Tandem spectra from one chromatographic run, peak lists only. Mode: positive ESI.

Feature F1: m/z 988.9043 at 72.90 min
strong (>30%): 604.6128 605.6041 688.6832 689.7034 971.9344
medium (5-30%): 603.6915 660.7375 661.6671 687.7179 970.9321

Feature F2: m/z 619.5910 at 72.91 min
strong (>30%): 95.0843 97.1000 111.1153
medium (5-30%): 98.1032 109.0997 121.0994 123.1150 125.1307 135.1147 619.5974

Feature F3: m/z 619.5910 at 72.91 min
strong (>30%): 335.3334 363.4131
medium (5-30%): 151.1129 183.2180 191.1833 205.1485 253.1438 275.1829 323.2288 336.3882

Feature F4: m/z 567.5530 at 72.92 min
strong (>30%): 155.1709 171.1089 183.1760 239.1976 240.2634 281.3294 282.3167 297.3392 298.1852 403.2987

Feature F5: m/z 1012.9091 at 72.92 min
strong (>30%): 95.0843 603.5258 713.6342
medium (5-30%): 97.1000 109.0998 121.0995 135.1149 265.2489 631.5566 685.6021

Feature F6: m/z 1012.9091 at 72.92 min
strong (>30%): 603.5395 713.7007 995.9243
medium (5-30%): 601.6005 629.6681 631.5193 685.7073 687.7054 978.0256 995.0955

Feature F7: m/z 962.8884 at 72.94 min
strong (>30%): 95.0843 109.0996 577.5085 578.5137 579.5164 661.5978 662.6068 663.6093 688.6208 689.6247

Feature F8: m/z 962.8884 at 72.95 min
strong (>30%): 577.6158 578.5844 579.5717 661.7349 662.7040 663.7413 688.7141 689.6760 946.0034
medium (5-30%): 606.6090

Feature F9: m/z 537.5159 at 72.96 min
strong (>30%): 225.2406 281.2579
medium (5-30%): 99.1106 127.0988 141.1309 169.1393 211.2163 263.2301 297.3245 309.2845

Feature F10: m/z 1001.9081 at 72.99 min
strong (>30%): 622.7639 673.5929 676.5225 689.8737 719.7976 871.0161 932.1030 970.7310 972.2010 984.1610

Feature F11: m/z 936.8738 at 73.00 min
strong (>30%): 95.0843 109.0997 578.5126 579.5170 634.5740 635.5803 636.5915 637.5944 662.6063 663.6097

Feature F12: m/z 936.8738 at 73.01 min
strong (>30%): 578.5351 579.5867 607.5981 634.6538 635.5939 636.6262 637.6121 662.7135 663.6504 919.8773

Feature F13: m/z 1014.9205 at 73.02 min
strong (>30%): 95.0843 97.0999 109.0996 121.0995 123.1151 135.1148
medium (5-30%): 93.0686 107.0842 111.1155 715.6337

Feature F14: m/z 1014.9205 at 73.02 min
strong (>30%): 714.7029 715.7531 996.9491 998.0090
medium (5-30%): 602.6361 603.5922 604.5806 605.6329 716.7308 717.8062

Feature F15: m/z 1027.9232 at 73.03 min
strong (>30%): 991.3199 998.0054 1009.1013 1009.9674 1010.9014
medium (5-30%): 630.4857 970.0759 982.6761 984.5205 997.3616

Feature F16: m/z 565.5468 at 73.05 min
strong (>30%): 253.2468 291.3408 309.2356
medium (5-30%): 155.1970 169.1731 183.1856 197.2449 281.3021 297.3379 548.2833

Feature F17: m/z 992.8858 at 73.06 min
strong (>30%): 398.9900 399.9882 400.9920 622.9598 640.9671 688.6157 710.6008
medium (5-30%): 95.0845 314.8972 709.5764

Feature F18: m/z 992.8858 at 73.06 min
strong (>30%): 625.5114 709.6404 710.6678
medium (5-30%): 597.5361 626.6191 681.7286 707.5535 735.7158 737.8236 975.9706

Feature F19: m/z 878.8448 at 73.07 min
strong (>30%): 184.0707
medium (5-30%): 95.0844 109.1000 185.0750 577.5187 578.5149 579.5253 580.5284 605.5442 606.5452

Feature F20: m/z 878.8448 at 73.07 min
strong (>30%): 341.3842 505.5917 521.5022 527.3651 808.1825 820.7543 838.0070 857.7178 861.8951 862.9884

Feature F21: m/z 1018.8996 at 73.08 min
strong (>30%): 625.5319 651.5339 735.6729 736.6425 737.7916
medium (5-30%): 623.5605 624.5103 707.6719 709.7180 734.6909

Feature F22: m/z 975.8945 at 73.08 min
strong (>30%): 95.0842 97.1000 109.0997 311.2323 591.5241 592.5283 675.6180 676.6213 688.6201 702.6376

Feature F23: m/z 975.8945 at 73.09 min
strong (>30%): 311.1652 609.6735 647.7067 957.8866
medium (5-30%): 423.4331 592.5455 642.6223 648.8221 667.3198 691.5601

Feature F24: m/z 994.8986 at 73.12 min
strong (>30%): 978.0282
medium (5-30%): 626.5618 627.5433 645.7213 647.9050 648.8146 649.6272 710.7357 711.7424 977.0265

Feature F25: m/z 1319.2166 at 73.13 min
strong (>30%): 898.5764 1109.3127 1255.7593 1265.7595 1274.6298 1277.1719 1300.5018 1301.2941 1302.9274
medium (5-30%): 321.1841

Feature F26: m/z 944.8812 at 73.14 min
strong (>30%): 632.6927 661.7958 687.6899 688.8531 927.1993 928.2517
medium (5-30%): 312.7980 662.7101 716.7585 885.6857

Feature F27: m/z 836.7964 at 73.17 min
strong (>30%): 571.4661 649.0704 793.0686 798.1519 799.0687 800.9781 804.6382 808.9946 811.0382 818.8167

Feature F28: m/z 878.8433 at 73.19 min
strong (>30%): 577.6428 578.6029 579.5662 605.6512 819.7570
medium (5-30%): 406.3588 551.7064 603.6375 604.5297 861.8629

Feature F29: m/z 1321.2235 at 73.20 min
strong (>30%): 745.9684 1245.1108 1285.3214 1302.5162 1303.3984
medium (5-30%): 1208.3689 1259.3093 1274.3038 1286.3873 1304.2628

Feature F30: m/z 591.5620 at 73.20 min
strong (>30%): 95.0843 97.0999 109.0997 111.1152 121.0996 123.1150 135.1148
medium (5-30%): 149.1304 430.9466 431.9458

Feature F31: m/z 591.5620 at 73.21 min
strong (>30%): 177.1768 279.2523 291.3064 307.3378 309.1153 335.3870 532.8830 573.2200 574.3951
medium (5-30%): 253.2061

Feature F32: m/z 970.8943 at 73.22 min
strong (>30%): 687.6766 951.8912 952.9591
medium (5-30%): 601.6608 602.7974 605.6913 685.5826 713.7677 714.9818 914.1792

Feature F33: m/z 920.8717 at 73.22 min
strong (>30%): 184.0706
medium (5-30%): 95.0844 97.0997 109.0997 311.2912 394.1344 455.0381 554.3269 787.5727 815.9285

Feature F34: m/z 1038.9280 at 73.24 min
strong (>30%): 1022.1125
medium (5-30%): 655.6534 689.6426 715.7819 737.7828 745.5348 910.3466 927.1057 980.3472 1005.2245

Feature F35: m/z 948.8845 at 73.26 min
strong (>30%): 95.0844 109.0998 563.4941 577.5101 649.6036 675.6183
medium (5-30%): 97.1000 663.6189 677.6348 689.6335

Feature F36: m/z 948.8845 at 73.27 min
strong (>30%): 615.6504 637.7840 647.7400 649.7201 663.6117 664.6484 666.7803 667.6899 675.6942 932.0460

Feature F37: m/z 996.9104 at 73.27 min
strong (>30%): 95.0842 97.1002 109.1003 192.9691 209.9137 357.9108 745.4961 831.1997 907.1288 976.4591

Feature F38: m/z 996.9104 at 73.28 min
strong (>30%): 980.0629
medium (5-30%): 612.6189 648.8596 649.6859 675.9351 697.8776 723.5731 936.9897 978.1781 979.0811

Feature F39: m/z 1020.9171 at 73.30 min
strong (>30%): 673.6733 1003.9446
medium (5-30%): 663.5985 699.7419 721.7797 737.7910 1002.7482 1004.7606
weak (<5%): 735.7465 763.7631

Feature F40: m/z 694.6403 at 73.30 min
strong (>30%): 184.0704
medium (5-30%): 135.0773 137.0704 137.1483 166.9574 252.7285 261.9658 268.1070 427.4617

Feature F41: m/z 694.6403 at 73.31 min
strong (>30%): 439.3211 553.3145 613.5795 635.4333 639.4717 663.5649 672.8190 676.5810 677.6252 678.7897

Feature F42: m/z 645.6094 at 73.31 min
strong (>30%): 95.0843 97.0999 111.1153
medium (5-30%): 93.0686 109.0997 121.0995 123.1151 125.1307 135.1149 149.1303

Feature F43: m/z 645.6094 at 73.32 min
strong (>30%): 345.3739 363.3626
medium (5-30%): 151.1443 219.2643 233.1879 289.3024 307.2821 335.3650 373.3755 391.3770

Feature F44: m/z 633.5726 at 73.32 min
strong (>30%): 95.0844 109.0998 633.5714
medium (5-30%): 97.1000 111.1154 121.0995 123.1153 135.1150 137.1306 321.3107

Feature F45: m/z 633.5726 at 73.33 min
strong (>30%): 321.2616 377.4177
medium (5-30%): 239.2290 265.2181 275.2483 293.3247 303.3170 349.4035 559.6033 616.5942

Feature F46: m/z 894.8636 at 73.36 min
strong (>30%): 621.7107 877.7860
medium (5-30%): 565.6475 566.8126 567.5513 594.9183 620.7180 649.7406 836.6639 876.6224

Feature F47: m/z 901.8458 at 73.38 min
strong (>30%): 95.0842 97.0999 109.0996 111.1153 257.2437
medium (5-30%): 121.0993 123.1150 135.1148 149.1302 265.2485

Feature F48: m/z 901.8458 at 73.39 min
strong (>30%): 619.6489 645.6763
medium (5-30%): 563.6316 577.4432 591.7939 605.8319 647.7988 659.6927 673.9570
weak (<5%): 333.3898

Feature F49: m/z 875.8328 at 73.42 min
strong (>30%): 619.6036
medium (5-30%): 537.7097 551.6631 563.6364 565.5618 577.6953 591.5268 593.7484 647.7046 858.8656

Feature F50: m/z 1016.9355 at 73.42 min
strong (>30%): 604.5287 605.5319 716.6512 717.6549
medium (5-30%): 95.0842 97.0998 109.0995 603.5263 632.5615 689.6232

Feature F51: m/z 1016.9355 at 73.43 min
strong (>30%): 604.5964 716.7047 717.7030 998.9253 999.9540
medium (5-30%): 603.5707 605.5905 688.6664 689.6997 715.7407

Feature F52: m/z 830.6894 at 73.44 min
strong (>30%): 184.0250
medium (5-30%): 546.4646 562.3027 740.0571 812.6986 813.5970 822.4587
weak (<5%): 490.5399 758.7375 798.0422

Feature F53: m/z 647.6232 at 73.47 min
strong (>30%): 95.0843 97.0999 111.1153
medium (5-30%): 98.1031 109.0996 121.0994 123.1151 125.1305 135.1146 647.6274

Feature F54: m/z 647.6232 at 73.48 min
strong (>30%): 373.3495 391.3408
medium (5-30%): 219.1894 225.2158 281.2487 363.4239 441.3006 479.2929 629.7213 630.7228

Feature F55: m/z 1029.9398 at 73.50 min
strong (>30%): 999.9774 1011.1249 1012.1171
medium (5-30%): 777.9238 813.4917 847.9087 970.8572 991.8845 1002.2095 1028.1749

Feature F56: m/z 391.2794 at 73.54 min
strong (>30%): 149.0633 345.2835 373.3216
medium (5-30%): 165.0305 272.2499 273.1183 290.7924 355.2335 356.1437 376.9653

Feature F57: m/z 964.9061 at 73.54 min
strong (>30%): 95.0843 109.0997 578.5139 579.5170 664.6223 665.6246 690.6372 691.6401
medium (5-30%): 577.5098 663.6163

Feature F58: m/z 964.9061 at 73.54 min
strong (>30%): 577.5792 578.5692 579.5717 663.7052 664.6990 665.6730 690.6992 691.6775
medium (5-30%): 662.6705 948.0530

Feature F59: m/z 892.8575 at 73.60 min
strong (>30%): 636.4735 645.4869 671.8523 799.5836 833.9847 848.9458 853.8926 860.7897 875.1538 875.9685

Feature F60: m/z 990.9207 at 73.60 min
strong (>30%): 95.0843 604.5294 690.6376 691.6397
medium (5-30%): 109.0997 265.2486 578.5142 605.5320 689.6289 717.6577

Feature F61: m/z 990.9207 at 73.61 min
strong (>30%): 604.6595 605.6075 689.7292 690.7179 691.7245 973.9983
medium (5-30%): 578.5927 579.6193 716.7257 717.7468

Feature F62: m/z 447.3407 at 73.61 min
strong (>30%): 141.0404 289.1513 307.2151
medium (5-30%): 429.3373
weak (<5%): 149.0305

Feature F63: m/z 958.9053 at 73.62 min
strong (>30%): 631.6794 659.6508 940.3811 941.9506
medium (5-30%): 577.6744 603.6910 661.7303 687.7147 899.0717 924.1410

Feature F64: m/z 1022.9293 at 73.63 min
strong (>30%): 1006.1034
medium (5-30%): 673.7581 675.8115 676.7753 677.7288 1005.3508
weak (<5%): 737.7367 738.7411 739.7494 1004.4098

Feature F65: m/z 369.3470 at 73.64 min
strong (>30%): 369.3465
medium (5-30%): 95.0844 109.0998 135.1149 147.1147 149.1303 161.1302 175.1456 243.2071 259.2384

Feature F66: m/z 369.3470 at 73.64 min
strong (>30%): 161.0806 189.1141 203.1886 215.1302 233.2191 243.1910 257.1938 259.2181 273.2478 287.2455

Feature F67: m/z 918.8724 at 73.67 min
strong (>30%): 591.6495 644.8656 900.8087 902.0726
medium (5-30%): 619.6969 631.6484 662.8597 802.6942 830.7522 882.1316

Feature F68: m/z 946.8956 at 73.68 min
strong (>30%): 520.5567 729.9772 851.5907 906.1437 915.2416 919.2533 928.4288 929.1879 929.8665
medium (5-30%): 663.5588

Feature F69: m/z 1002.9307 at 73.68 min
strong (>30%): 95.0844 592.5285 690.6366 703.6498 704.6525 730.6680
medium (5-30%): 109.0996 591.5250 606.5449 702.6385

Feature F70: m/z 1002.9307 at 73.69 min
strong (>30%): 704.7115 1002.9294
medium (5-30%): 592.5818 604.6553 606.6777 690.7246 702.6647 703.6857 730.7214 986.9896

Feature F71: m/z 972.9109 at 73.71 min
strong (>30%): 954.0541 955.0043 956.0521
medium (5-30%): 589.7079 673.8067 701.8484 715.6550 831.7347 936.7886 938.2794

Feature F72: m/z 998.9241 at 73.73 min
strong (>30%): 981.8705
medium (5-30%): 631.5854 647.7258 648.7508 649.6292 671.7074 699.7954 937.6923 980.2271
weak (<5%): 724.6903

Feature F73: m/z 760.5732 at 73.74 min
strong (>30%): 184.0099
medium (5-30%): 742.5413 743.5610
weak (<5%): 547.4044

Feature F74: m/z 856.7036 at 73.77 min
strong (>30%): 184.1273
medium (5-30%): 548.3876 574.4914 813.6548 826.8960 838.2172 838.9436
weak (<5%): 475.3724 604.4244 782.0503

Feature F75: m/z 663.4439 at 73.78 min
strong (>30%): 607.4356
medium (5-30%): 551.4167

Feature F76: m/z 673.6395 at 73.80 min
strong (>30%): 97.0999 111.1153
medium (5-30%): 95.0843 109.0997 121.0994 123.1152 125.1306 135.1149 265.2486 673.6399

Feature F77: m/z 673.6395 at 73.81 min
strong (>30%): 373.3683 391.4123
medium (5-30%): 219.1742 233.2665 247.2711 289.2281 307.3750 363.4157 405.4366 655.7169

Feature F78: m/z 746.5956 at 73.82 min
strong (>30%): 184.0741 431.4471 488.4517 601.7658 686.8414 705.5220 715.5364 720.8496 727.9323 728.7321

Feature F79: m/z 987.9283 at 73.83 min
strong (>30%): 550.8373 604.6886 688.7460 692.7517 903.1975 945.0039 968.8694 969.9467 970.9504 971.7850

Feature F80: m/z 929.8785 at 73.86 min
strong (>30%): 95.0843 97.0999 109.0997 111.1154 257.2436
medium (5-30%): 123.1151 125.1307 135.1148 149.1302 265.2485

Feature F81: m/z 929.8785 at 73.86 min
strong (>30%): 647.6914 673.7094
medium (5-30%): 321.3083 563.6174 577.6684
weak (<5%): 591.6893 645.7527

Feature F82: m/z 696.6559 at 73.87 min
strong (>30%): 133.0840 311.2903
medium (5-30%): 103.9620 124.9828 207.9671 302.8723 664.4185

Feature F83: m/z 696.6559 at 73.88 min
strong (>30%): 369.4267 678.7186 679.4982
medium (5-30%): 311.3436 440.3118 547.4120 598.2488 638.5534 680.5339

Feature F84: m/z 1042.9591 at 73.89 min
strong (>30%): 95.0843 97.0999 109.0997 111.1153 121.0995 123.1150 135.1148
medium (5-30%): 265.2478 631.5565 743.6813

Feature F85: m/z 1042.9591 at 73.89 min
strong (>30%): 631.6426 659.6902 687.8605 715.8234 743.8583 1026.0947
medium (5-30%): 718.7885 770.0060 771.7257 1028.8781

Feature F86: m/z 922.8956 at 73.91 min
strong (>30%): 399.3810 641.7476 863.6857 866.4259 887.2190 905.0645 906.1117
medium (5-30%): 664.6956 879.5128 910.2075

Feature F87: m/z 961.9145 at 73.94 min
strong (>30%): 578.6951 589.5992 662.7109 902.0503 944.1959 945.1261
medium (5-30%): 265.8167 704.5732 774.3104 849.9713

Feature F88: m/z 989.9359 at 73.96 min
strong (>30%): 426.2362 689.7441 692.0146 926.5011 945.8386 971.9473
medium (5-30%): 511.3680 930.7797 931.9053 971.2441

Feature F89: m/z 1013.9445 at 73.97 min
strong (>30%): 390.0928 714.8151 953.6746 954.4330 955.6354 967.2539 968.2166 995.0681 996.0919 997.1804

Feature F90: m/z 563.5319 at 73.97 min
strong (>30%): 95.0843 97.0999 111.1152
medium (5-30%): 109.0998 121.0993 123.1153 125.1307 135.1145 265.2490 563.5338

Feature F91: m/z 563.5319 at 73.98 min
strong (>30%): 281.2647 289.2913 307.3450 545.4350
medium (5-30%): 125.1490 225.2429 323.3494 503.2890 544.7966 546.2866

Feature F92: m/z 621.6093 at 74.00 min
strong (>30%): 95.0844 621.6085
medium (5-30%): 97.0998 99.1156 109.0997 111.1155 123.1152 239.2326 297.2751 433.1451

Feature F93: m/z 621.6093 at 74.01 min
strong (>30%): 225.1978 281.0934 309.3327 453.2429 509.1031 565.3475
medium (5-30%): 127.1056 169.1728 353.3628 365.4208

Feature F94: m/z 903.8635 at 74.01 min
strong (>30%): 97.0999 184.0708 257.2436 603.5253 604.5287
medium (5-30%): 95.0844 109.0995 111.1155 121.0996 265.2489

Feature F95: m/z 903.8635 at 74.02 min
strong (>30%): 647.7005
medium (5-30%): 551.5630 563.6628 603.7411 619.6014 675.5967 885.4789 887.0392
weak (<5%): 537.6125 859.3407

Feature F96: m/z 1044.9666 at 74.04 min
strong (>30%): 660.6039 688.8174 717.3982 744.8375 745.8702 788.8876 1003.2059 1005.5210 1026.8960 1028.0588

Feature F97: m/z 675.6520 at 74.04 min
strong (>30%): 95.0843 97.0999 111.1153
medium (5-30%): 93.0688 98.1032 109.0997 112.1185 121.0996 123.1151 135.1149

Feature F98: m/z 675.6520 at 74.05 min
strong (>30%): 183.2281 253.2878 323.3141 325.3970 591.5375 657.8008
medium (5-30%): 141.0939 251.2456 321.3416 375.9449

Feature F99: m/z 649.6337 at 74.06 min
strong (>30%): 95.0843 97.1000 111.1154 649.6356
medium (5-30%): 98.1028 99.1155 109.0997 113.1308 123.1152 137.1297

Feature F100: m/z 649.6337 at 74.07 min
strong (>30%): 281.2864 393.4698 593.4646 631.3994
medium (5-30%): 295.3019 443.4750 483.1960 499.3339 535.4393 632.4285

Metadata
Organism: Homo sapiens
Acquired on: LTQ Orbitrap Velos
Strain: Calu-3
Treatment: mock infection
Method: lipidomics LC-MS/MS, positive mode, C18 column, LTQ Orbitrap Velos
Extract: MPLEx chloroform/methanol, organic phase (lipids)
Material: cultured lung cells, lipid extract
Time: 12 h
Title: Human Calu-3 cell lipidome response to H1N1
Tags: omics, lipidomics, H7N9
